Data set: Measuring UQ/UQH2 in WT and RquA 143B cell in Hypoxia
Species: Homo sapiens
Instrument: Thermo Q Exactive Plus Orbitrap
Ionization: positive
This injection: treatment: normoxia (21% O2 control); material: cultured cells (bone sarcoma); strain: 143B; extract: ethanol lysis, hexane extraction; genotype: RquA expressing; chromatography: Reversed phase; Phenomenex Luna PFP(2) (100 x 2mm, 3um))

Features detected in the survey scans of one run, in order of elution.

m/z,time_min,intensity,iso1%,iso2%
840.668,1.12,8.4e4,-,-
779.563,1.12,7.6e4,-,-
768.328,1.13,5.4e4,-,-
702.540,1.13,8.6e4,-,-
827.691,1.13,6.9e4,-,-
867.659,1.13,3.4e4,-,-
611.603,1.13,3.6e4,-,-
828.669,1.14,3.6e4,-,-
853.677,1.14,3.4e4,-,-
803.655,1.14,5.4e4,-,-
663.457,1.14,1.0e5,-,-
694.559,1.14,1.7e5,-,-
889.554,1.14,4.5e4,-,-
843.668,1.15,1.1e5,-,-
852.507,1.15,3.7e4,55,-
729.541,1.15,3.7e4,-,-
701.546,1.15,4.5e4,-,-
764.609,1.15,1.6e5,-,-
647.459,1.16,1.6e5,48,-
669.419,1.17,1.9e5,-,-
664.455,1.17,1.8e5,-,-
601.519,1.17,6.6e4,-,-
631.627,1.17,5.6e4,-,-
634.644,1.17,3.4e4,-,-
658.510,1.17,7.8e4,-,-
868.479,1.17,5.8e4,-,-
840.640,1.17,6.9e4,-,-
858.587,1.17,3.7e4,-,-
890.681,1.18,6.4e4,-,-
889.559,1.18,4.6e4,-,-
662.513,1.18,1.5e5,-,-
849.661,1.18,9.0e4,-,-
851.673,1.18,5.3e4,-,-
606.542,1.18,3.8e4,-,-
861.615,1.18,3.6e4,-,-
764.604,1.18,1.8e5,-,-
891.667,1.18,3.7e4,-,-
828.668,1.18,3.7e4,-,-
846.494,1.19,3.3e4,-,-
663.456,1.19,9.8e4,-,-
708.550,1.19,5.8e4,-,-
854.567,1.19,3.4e4,-,-
843.668,1.19,1.1e5,-,-
906.611,1.19,5.7e4,-,-
860.638,1.19,5.5e4,-,-
729.546,1.19,3.9e4,-,-
717.576,1.19,5.0e4,-,-
852.672,1.20,5.8e4,-,-
892.679,1.20,4.3e4,-,-
614.484,1.20,1.3e5,32,-
765.567,1.20,7.9e4,-,-
860.611,1.20,5.2e4,-,-
863.626,1.21,4.7e4,-,-
840.670,1.21,6.8e4,-,-
860.636,1.21,5.4e4,60,-
701.531,1.21,4.2e4,-,-
663.441,1.22,1.8e5,-,-
843.671,1.23,9.7e4,-,-
906.598,1.23,4.5e4,-,-
664.450,1.23,1.9e5,27,-
625.393,1.23,1.7e5,-,-
647.459,1.23,1.3e5,-,-
621.438,1.23,5.1e4,-,-
631.623,1.23,4.9e4,-,-
630.625,1.23,1.6e5,40,-
831.699,1.23,3.4e4,-,-
852.688,1.24,4.5e4,-,-
702.539,1.25,4.0e4,-,-
729.540,1.25,3.9e4,-,-
822.477,1.25,3.9e4,-,-
825.659,1.26,9.7e4,-,-
802.512,1.26,3.4e4,-,-
843.681,1.26,9.8e4,-,-
848.656,1.26,1.5e5,-,-
708.547,1.26,5.2e4,-,-
717.580,1.26,4.8e4,-,-
892.677,1.26,4.0e4,44,-
860.636,1.26,6.4e4,-,-
858.608,1.26,4.6e4,-,-
889.546,1.26,3.9e4,-,-
764.605,1.26,1.9e5,-,-
906.613,1.26,4.1e4,-,-
664.449,1.27,2.0e5,-,-
620.436,1.27,1.8e5,45,-
634.646,1.27,4.0e4,-,-
844.462,1.27,3.8e4,-,-
828.526,1.28,6.2e4,-,-
829.542,1.28,3.9e4,-,-
803.666,1.28,5.4e4,-,-
647.458,1.30,1.3e5,46,-
868.486,1.30,5.1e4,-,-
681.499,1.30,3.4e4,-,-
828.672,1.30,3.8e4,-,-
831.572,1.31,5.7e4,-,-
805.559,1.31,5.5e4,-,-
733.563,1.32,1.9e5,-,-
851.672,1.32,5.1e4,-,-
863.626,1.32,4.3e4,-,-
695.557,1.32,3.4e4,-,-
829.694,1.32,5.9e4,-,-
866.656,1.32,7.1e4,-,-
729.536,1.32,4.0e4,-,-
902.568,1.32,3.7e4,-,-
648.463,1.33,4.8e4,-,-
906.619,1.33,3.9e4,-,-
843.683,1.33,1.1e5,-,-
863.628,1.34,3.9e4,-,-
764.595,1.34,1.9e5,-,-
867.658,1.34,3.4e4,-,-
852.675,1.34,6.1e4,-,-
717.566,1.35,5.9e4,-,-
647.459,1.35,1.1e5,-,-
829.697,1.36,6.4e4,-,-
717.563,1.37,6.5e4,-,-
650.435,1.38,6.0e4,38,-
803.672,1.38,6.0e4,-,-
610.593,1.38,7.5e4,-,-
863.632,1.38,3.9e4,-,-
700.521,1.38,6.5e4,-,-
744.342,1.38,4.8e4,-,-
768.265,1.38,4.0e4,-,-
718.278,1.38,3.5e4,-,-
839.647,1.39,9.4e4,-,-
764.589,1.39,1.8e5,-,-
852.686,1.39,5.7e4,-,-
852.673,1.39,6.0e4,-,-
861.639,1.39,3.7e4,-,-
853.675,1.40,3.6e4,-,-
851.668,1.40,4.3e4,-,-
672.525,1.41,7.1e4,40,-
844.462,1.41,4.2e4,-,-
647.458,1.41,9.0e4,47,-
633.640,1.42,1.1e5,40,-
631.625,1.42,7.8e4,-,-
621.439,1.42,3.7e4,-,-
680.509,1.42,7.9e4,-,-
729.546,1.43,3.6e4,-,-
744.278,1.43,3.4e4,-,-
902.571,1.44,4.4e4,-,-
858.604,1.44,4.4e4,-,-
844.460,1.44,3.9e4,-,-
885.544,1.44,4.5e4,-,-
717.568,1.44,4.5e4,-,-
852.683,1.45,5.9e4,-,-
841.726,1.45,1.1e5,-,-
805.560,1.45,5.1e4,-,-
851.676,1.45,4.4e4,-,-
843.685,1.45,1.1e5,-,-
676.438,1.45,5.7e4,-,-
702.540,1.45,4.0e4,-,-
618.421,1.45,4.5e4,42,-
906.612,1.46,4.6e4,-,-
837.630,1.46,1.1e5,-,-
852.674,1.46,6.3e4,-,-
863.629,1.48,4.4e4,-,-
676.453,1.48,3.7e4,-,-
991.553,1.49,4.7e4,54,-
986.597,1.49,6.7e4,65,-
897.609,1.50,7.9e4,53,-
837.633,1.51,9.8e4,-,-
631.628,1.52,8.6e4,-,-
647.458,1.52,7.0e4,-,-
805.558,1.52,4.3e4,-,-
702.549,1.52,3.4e4,-,-
717.558,1.53,4.1e4,-,-
851.670,1.54,4.7e4,-,-
889.561,1.55,4.9e4,-,-
858.587,1.55,3.6e4,-,-
802.665,1.56,1.5e5,-,-
605.543,1.56,1.2e5,-,-
882.606,1.56,9.8e4,-,-
858.605,1.56,4.2e4,-,-
805.567,1.56,4.1e4,-,-
702.540,1.56,3.6e4,-,-
827.691,1.56,6.7e4,-,-
852.674,1.56,6.5e4,-,-
717.572,1.56,5.4e4,-,-
654.553,1.56,5.0e4,-,-
739.548,1.56,4.5e4,-,-
861.636,1.56,3.4e4,-,-
863.628,1.57,3.9e4,-,-
843.683,1.57,1.0e5,-,-
657.235,1.57,5.4e4,-,-
883.602,1.57,4.4e4,-,-
606.542,1.57,3.8e4,-,-
717.568,1.58,4.9e4,-,-
839.646,1.58,9.8e4,-,-
863.655,1.58,4.5e4,-,-
844.485,1.58,3.8e4,-,-
867.661,1.59,3.5e4,-,-
858.590,1.60,3.4e4,-,-
701.408,1.61,1.4e5,-,-
647.458,1.61,1.1e5,44,-
891.665,1.61,3.8e4,-,-
827.689,1.61,6.8e4,-,-
829.542,1.61,5.6e4,-,-
700.516,1.61,5.6e4,-,-
843.683,1.62,1.1e5,-,-
676.535,1.62,4.2e4,-,-
858.605,1.62,4.1e4,-,-
863.653,1.63,4.8e4,-,-
892.675,1.63,3.5e4,-,-
717.563,1.63,4.5e4,-,-
852.673,1.63,6.3e4,-,-
890.682,1.63,6.3e4,-,-
700.519,1.63,5.2e4,-,-
803.668,1.64,6.0e4,-,-
854.552,1.64,4.9e4,-,-
858.588,1.64,3.6e4,-,-
851.676,1.64,4.8e4,-,-
614.383,1.65,4.0e4,59,-
861.618,1.65,3.4e4,-,-
686.512,1.65,4.3e4,-,-
647.459,1.66,1.9e5,50,-
844.728,1.66,3.6e4,-,-
630.621,1.66,1.7e5,35,-
633.641,1.66,1.0e5,33,-
601.519,1.66,7.4e4,-,-
630.635,1.67,6.5e4,-,-
863.650,1.67,5.1e4,-,-
679.404,1.67,3.4e4,-,-
680.508,1.68,5.9e4,-,-
803.659,1.68,5.1e4,-,-
678.903,1.69,4.8e4,37,-
840.666,1.69,8.3e4,-,-
868.677,1.69,7.2e4,-,-
803.673,1.69,5.3e4,-,-
744.277,1.69,4.0e4,-,-
858.608,1.69,3.9e4,-,-
686.526,1.69,5.9e4,-,-
666.537,1.70,7.8e4,-,-
850.667,1.71,1.0e5,-,-
655.562,1.71,3.4e4,-,-
741.532,1.71,1.2e5,-,-
883.611,1.71,5.8e4,-,-
700.518,1.71,4.7e4,-,-
714.542,1.71,1.8e5,-,-
791.630,1.71,1.2e5,-,-
852.687,1.71,6.2e4,-,-
902.570,1.71,4.3e4,-,-
843.686,1.71,1.1e5,-,-
653.548,1.71,1.1e5,-,-
866.668,1.71,8.4e4,-,-
689.533,1.71,8.0e4,-,-
880.590,1.71,5.6e4,-,-
803.668,1.71,5.6e4,-,-
863.622,1.71,4.4e4,-,-
606.552,1.71,4.4e4,-,-
885.545,1.71,5.3e4,-,-
888.551,1.72,7.0e4,-,-
715.545,1.72,8.6e4,-,-
890.655,1.72,5.4e4,-,-
626.520,1.72,3.8e4,-,-
629.547,1.73,1.3e5,30,-
829.540,1.73,7.6e4,-,-
858.603,1.73,5.3e4,-,-
853.676,1.73,4.1e4,-,-
881.592,1.73,4.2e4,-,-
903.568,1.73,4.0e4,-,-
906.610,1.73,7.4e4,-,-
851.675,1.74,4.4e4,-,-
803.668,1.74,5.5e4,-,-
889.573,1.75,6.0e4,-,-
805.556,1.75,5.4e4,-,-
654.553,1.75,5.4e4,-,-
642.514,1.75,4.7e4,-,-
717.564,1.75,4.8e4,-,-
902.569,1.75,4.4e4,-,-
744.341,1.76,3.6e4,-,-
640.639,1.76,4.4e4,55,-
791.621,1.77,1.0e5,-,-
803.677,1.77,5.4e4,-,-
862.635,1.78,1.5e5,-,-
647.452,1.78,1.8e5,41,-
701.578,1.79,4.4e4,-,-
680.485,1.79,9.8e4,49,-
803.663,1.79,4.6e4,-,-
604.327,1.79,4.4e4,-,-
863.643,1.79,7.8e4,-,-
633.637,1.80,7.4e4,-,-
631.633,1.80,4.0e4,-,-
909.546,1.80,4.1e4,-,-
791.569,1.80,1.1e5,-,-
843.686,1.80,8.4e4,-,-
700.584,1.80,8.3e4,-,-
682.567,1.80,7.1e4,-,-
751.531,1.80,6.8e4,-,-
883.600,1.81,3.9e4,-,-
630.623,1.81,1.3e5,49,-
633.642,1.81,8.5e4,44,-
700.561,1.82,3.6e4,-,-
805.559,1.82,5.2e4,-,-
803.659,1.83,5.0e4,-,-
906.622,1.83,5.0e4,-,-
890.656,1.84,4.7e4,-,-
633.636,1.84,3.5e4,-,-
631.628,1.85,3.4e4,-,-
892.680,1.85,4.3e4,-,-
863.629,1.86,4.4e4,-,-
863.651,1.86,5.1e4,-,-
791.621,1.86,1.2e5,-,-
890.688,1.87,5.0e4,-,-
885.539,1.87,4.3e4,-,-
613.616,1.87,1.4e5,-,-
859.601,1.87,3.7e4,-,-
852.672,1.87,6.2e4,50,-
906.606,1.87,4.3e4,-,-
843.670,1.88,9.8e4,-,-
803.672,1.88,5.8e4,-,-
647.461,1.88,3.6e4,-,-
680.498,1.88,4.6e4,-,-
851.667,1.88,4.5e4,-,-
817.690,1.89,1.9e5,-,-
860.631,1.89,1.0e5,52,-
888.545,1.90,5.8e4,-,-
803.657,1.91,5.1e4,-,-
863.649,1.91,4.5e4,-,-
647.453,1.91,9.5e4,43,-
889.569,1.91,5.0e4,-,-
861.617,1.91,4.4e4,-,-
631.629,1.92,5.5e4,-,-
803.674,1.92,5.9e4,-,-
868.684,1.93,5.2e4,-,-
674.527,1.93,4.3e4,-,-
843.669,1.93,1.0e5,-,-
850.671,1.93,7.5e4,-,-
844.498,1.93,5.0e4,-,-
852.676,1.93,4.8e4,-,-
706.334,1.93,4.0e4,-,-
630.622,1.94,9.5e4,28,-
906.604,1.94,4.0e4,-,-
795.049,1.95,3.9e4,-,-
673.529,1.95,7.2e4,-,-
845.497,1.95,3.3e4,-,-
803.657,1.95,4.6e4,-,-
600.609,1.96,3.5e4,-,-
843.675,1.96,9.5e4,-,-
817.702,1.97,1.9e5,-,-
741.538,1.97,7.2e4,-,-
803.659,1.98,5.3e4,-,-
909.526,1.98,3.5e4,-,-
791.607,1.98,1.1e5,-,-
889.580,1.98,4.7e4,-,-
741.545,1.98,8.3e4,-,-
611.536,1.98,3.3e4,-,-
844.500,1.99,4.1e4,70,-
706.745,2.00,3.9e4,-,-
767.047,2.00,3.4e4,-,-
859.612,2.00,4.9e4,-,-
648.460,2.00,3.7e4,-,-
765.559,2.00,1.4e5,-,-
905.598,2.00,5.5e4,-,-
889.577,2.01,4.9e4,-,-
890.515,2.01,3.8e4,-,-
768.039,2.01,3.5e4,76,-
606.551,2.01,3.4e4,-,-
789.032,2.01,3.4e4,74,-
782.036,2.01,3.3e4,-,-
795.055,2.01,3.8e4,-,-
707.445,2.01,6.7e4,-,-
868.676,2.01,6.6e4,-,-
831.562,2.01,4.2e4,-,-
788.051,2.01,3.5e4,-,-
909.540,2.01,3.4e4,-,-
852.696,2.02,4.6e4,-,-
739.532,2.02,4.5e4,-,-
863.636,2.02,4.2e4,-,-
902.561,2.02,3.7e4,79,-
706.744,2.02,5.1e4,-,-
905.591,2.02,4.7e4,-,-
776.665,2.03,1.1e5,-,-
647.454,2.03,8.3e4,-,-
888.550,2.03,5.3e4,-,-
630.622,2.03,1.2e5,43,-
702.418,2.03,7.0e4,-,-
861.615,2.04,4.4e4,-,-
750.628,2.05,1.5e5,-,-
852.674,2.05,5.2e4,-,-
888.560,2.05,5.0e4,85,-
883.600,2.05,4.6e4,-,-
906.605,2.05,4.5e4,-,-
791.603,2.05,1.1e5,-,-
843.671,2.05,1.0e5,-,-
850.672,2.05,8.1e4,-,-
751.531,2.05,7.3e4,-,-
738.530,2.05,6.7e4,49,-
860.631,2.05,1.1e5,-,-
706.210,2.05,3.6e4,-,-
880.590,2.05,4.4e4,-,-
829.553,2.06,1.4e5,-,-
741.550,2.06,8.7e4,-,-
827.681,2.06,6.8e4,-,-
803.659,2.06,6.5e4,-,-
868.687,2.06,6.0e4,70,-
606.546,2.06,4.4e4,-,-
732.826,2.06,3.9e4,-,-
892.683,2.06,3.7e4,-,-
839.655,2.06,6.6e4,-,-
706.868,2.07,3.4e4,-,-
863.641,2.07,5.7e4,-,-
